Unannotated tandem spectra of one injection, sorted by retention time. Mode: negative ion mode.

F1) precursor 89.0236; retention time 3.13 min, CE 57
50.642:20 53.857:26 79.033:23 89.024:100

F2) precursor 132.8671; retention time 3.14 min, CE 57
61.081:12 63.375:10 68.687:11 74.291:10 99.457:11 132.867:100

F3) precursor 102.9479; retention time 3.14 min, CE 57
50.901:95 60.869:96 99.984:100

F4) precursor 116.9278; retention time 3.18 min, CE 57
65.590:5 66.336:5 73.028:6 75.817:6 80.523:5 99.925:74 101.406:6 116.928:100

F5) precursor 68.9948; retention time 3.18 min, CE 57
50.140:3 52.900:3 68.995:100

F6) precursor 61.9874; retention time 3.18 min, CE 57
61.987:100

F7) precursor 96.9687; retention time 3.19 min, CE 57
78.958:100 79.956:24

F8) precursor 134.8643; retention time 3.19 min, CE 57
54.879:7 59.330:7 104.932:8 134.865:100

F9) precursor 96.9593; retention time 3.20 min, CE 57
78.958:100 79.956:16 96.959:87

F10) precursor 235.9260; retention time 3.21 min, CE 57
52.025:75 54.012:75 56.990:77 57.960:75 70.939:89 75.084:77 77.093:81 122.960:87 128.905:80 158.203:80 177.848:82 182.855:74 185.854:100 210.157:78

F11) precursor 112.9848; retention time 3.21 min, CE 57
68.995:100 112.985:3

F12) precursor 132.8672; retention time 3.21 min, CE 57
54.389:8 57.588:7 65.446:7 65.886:10 68.269:7 95.098:9 96.212:9 132.867:100

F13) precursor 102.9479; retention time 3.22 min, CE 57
60.437:53 87.924:100 94.358:62

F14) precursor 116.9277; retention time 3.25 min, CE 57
62.309:5 73.423:5 81.786:6 87.995:5 98.524:5 99.925:87 110.723:6 116.928:100

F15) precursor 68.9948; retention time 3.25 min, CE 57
52.645:3 53.539:3 59.929:3 63.336:3 68.995:100

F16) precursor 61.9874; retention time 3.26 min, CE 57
55.697:2 61.987:100

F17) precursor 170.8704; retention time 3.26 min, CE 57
58.818:8 61.346:8 79.955:8 87.656:8 115.290:9 126.880:100 136.374:9 151.889:9

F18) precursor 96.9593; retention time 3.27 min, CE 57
78.958:100 79.956:10 96.959:43

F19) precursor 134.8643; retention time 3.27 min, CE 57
54.173:8 66.547:9 71.159:7 73.406:8 82.204:9 88.576:8 89.233:8 90.341:9 134.865:100

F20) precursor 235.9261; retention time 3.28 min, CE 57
51.368:82 87.925:100 101.433:89 103.919:93

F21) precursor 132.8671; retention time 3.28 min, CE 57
60.285:8 64.812:9 65.886:9 84.131:8 92.532:8 120.281:9 132.867:100

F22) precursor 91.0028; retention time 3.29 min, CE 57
63.025:100

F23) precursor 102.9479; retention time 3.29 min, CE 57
73.409:93 99.792:100

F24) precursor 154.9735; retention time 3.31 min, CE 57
66.993:60 78.958:15 110.984:100 154.974:16

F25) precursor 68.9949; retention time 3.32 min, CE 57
68.995:100

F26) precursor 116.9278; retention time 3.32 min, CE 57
73.028:6 94.914:5 99.925:86 116.928:100

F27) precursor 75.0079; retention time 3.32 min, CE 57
75.008:100

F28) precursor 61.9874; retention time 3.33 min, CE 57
61.987:100

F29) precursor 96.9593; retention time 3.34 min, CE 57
78.958:100 79.956:5 96.959:32

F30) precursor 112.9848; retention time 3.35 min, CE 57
68.995:100 112.985:4

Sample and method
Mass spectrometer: Thermo Q Exactive HF hybrid Orbitrap
Material: bacterial growth medium
Medium: Brain Heart Infusion
Run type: medium control
Sample: chromatography: HILIC; ACQUITY UPLC BEH Amide (150 x 2.1mm,1.7um)
Data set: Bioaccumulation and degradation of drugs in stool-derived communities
